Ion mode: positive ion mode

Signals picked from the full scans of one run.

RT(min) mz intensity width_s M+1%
18.71 125.968 6.1e0 5 -
18.71 273.876 5.1e0 5 -
18.71 138.973 4.1e0 3 -
18.71 101.946 3.0e0 7 -
18.72 143.964 3.6e1 10 -
18.72 159.975 1.8e1 4 -
18.72 453.797 7.1e0 6 -
18.73 111.041 3.0e0 5 -
18.74 135.948 2.2e1 9 -
18.74 100.940 9.1e0 5 -
18.75 139.964 2.9e1 7 -
18.75 131.982 3.0e0 4 -
18.75 103.955 2.0e0 4 -
18.76 144.955 3.0e0 3 -
18.76 138.965 3.0e0 2 -
18.76 145.936 3.6e1 12 -
18.76 186.964 3.1e1 9 -
18.77 156.963 5.1e0 7 -
18.77 176.968 2.0e0 3 -
18.78 139.969 2.3e1 5 -
18.78 107.953 1.6e1 8 -
18.79 112.966 8.6e0 5 -
18.80 142.966 3.0e1 8 -
18.80 146.944 2.1e1 4 -
18.80 363.808 8.1e0 4 -
18.81 129.044 3.0e0 4 -
18.82 117.941 2.9e1 6 -
18.82 115.949 5.1e0 5 -
18.82 246.872 1.9e1 9 -
18.82 107.958 1.0e1 6 -
18.83 237.951 3.0e0 2 -
18.84 102.013 3.0e0 7 -
18.85 258.890 2.7e1 5 -
18.85 363.786 5.1e0 3 -
18.85 106.993 3.0e0 3 -
18.87 239.900 3.0e0 6 -
18.87 139.027 3.0e0 6 -
18.87 136.953 3.0e0 4 -
18.87 137.966 7.1e0 5 -
18.89 135.948 2.4e1 5 -
